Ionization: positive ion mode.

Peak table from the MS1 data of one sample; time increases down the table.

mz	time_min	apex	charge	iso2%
633.719	4.17	2.4e4	2	-
641.224	4.17	2.3e4	2	-
555.639	4.17	2.3e4	-	-
542.775	4.17	2.3e4	-	-
555.782	4.17	2.2e4	-	-
636.722	4.17	1.9e4	-	-
562.081	4.17	1.9e4	-	-
779.086	4.18	5.4e4	-	-
969.600	4.18	5.2e4	-	-
652.083	4.18	5.1e4	-	-
562.496	4.18	5.0e4	-	-
642.235	4.18	4.8e4	2	-
645.405	4.18	4.5e4	-	-
642.078	4.18	4.2e4	-	-
770.686	4.18	4.2e4	-	-
561.644	4.18	4.1e4	-	-
562.635	4.18	4.1e4	-	-
779.491	4.18	4.0e4	-	-
556.777	4.18	4.0e4	-	-
771.075	4.18	3.8e4	-	-
563.061	4.18	3.8e4	-	-
959.583	4.18	3.6e4	2	-
561.934	4.18	3.6e4	-	-
563.207	4.18	3.4e4	-	-
780.477	4.18	3.4e4	-	-
656.739	4.18	3.3e4	2	-
569.352	4.18	3.2e4	-	-
550.627	4.18	3.2e4	-	-
562.207	4.18	3.1e4	-	-
559.919	4.18	3.0e4	-	-
653.584	4.18	2.9e4	-	-
958.087	4.18	2.8e4	1	91
659.410	4.18	2.7e4	-	-
969.098	4.18	2.5e4	-	-
779.688	4.18	2.4e4	-	-
643.726	4.18	2.3e4	-	-
657.088	4.18	2.3e4	-	-
563.769	4.18	2.2e4	-	-
566.348	4.18	2.1e4	-	-
787.892	4.18	5.2e4	-	-
562.353	4.18	5.1e4	-	-
969.349	4.18	4.9e4	2	-
568.932	4.18	4.9e4	-	-
652.751	4.18	4.8e4	-	-
780.079	4.18	4.7e4	1	-
561.790	4.18	4.5e4	-	-
659.418	4.18	4.3e4	-	-
980.358	4.18	4.2e4	2	-
649.579	4.18	3.9e4	-	-
667.579	4.18	3.6e4	3	-
562.779	4.18	3.6e4	-	-
970.587	4.18	3.3e4	2	-
779.881	4.18	3.3e4	-	-
568.503	4.18	3.1e4	-	-
556.352	4.18	3.1e4	-	-
574.510	4.18	3.0e4	-	-
664.250	4.18	3.0e4	-	-
650.234	4.18	2.8e4	-	-
559.776	4.18	2.8e4	-	-
657.738	4.18	2.8e4	-	-
778.888	4.18	2.7e4	-	-
572.640	4.18	2.6e4	-	-
664.078	4.18	2.6e4	3	-
650.066	4.18	2.5e4	3	-
788.683	4.18	2.5e4	-	-
569.207	4.18	2.5e4	-	-
572.785	4.18	2.3e4	-	-
575.361	4.18	2.2e4	-	-
569.071	4.18	2.1e4	-	-
781.274	4.18	2.1e4	-	-
980.104	4.18	2.0e4	-	-
567.791	4.18	2.0e4	-	-
655.733	4.18	1.9e4	-	-
788.496	4.18	1.8e4	-	-
788.092	4.19	5.4e4	-	-
575.071	4.19	5.3e4	-	-
980.607	4.19	4.9e4	-	-
796.901	4.19	4.6e4	-	-
568.083	4.19	4.3e4	-	-
788.886	4.19	4.3e4	-	-
991.611	4.19	4.2e4	1	-
574.368	4.19	4.2e4	-	-
567.935	4.19	4.2e4	-	-
789.084	4.19	3.9e4	-	-
788.295	4.19	3.8e4	-	-
574.789	4.19	3.7e4	-	-
575.784	4.19	3.7e4	-	-
656.908	4.19	3.7e4	-	-
991.362	4.19	3.6e4	2	-
569.498	4.19	3.5e4	-	-
797.688	4.19	3.4e4	1	-
981.596	4.19	3.2e4	2	-
666.753	4.19	3.2e4	-	-
568.229	4.19	2.9e4	-	-
581.652	4.19	2.8e4	-	-
571.788	4.19	2.7e4	-	-
797.496	4.19	2.7e4	-	-
667.421	4.19	2.7e4	-	-
575.501	4.19	2.7e4	-	-
569.782	4.19	2.6e4	-	-
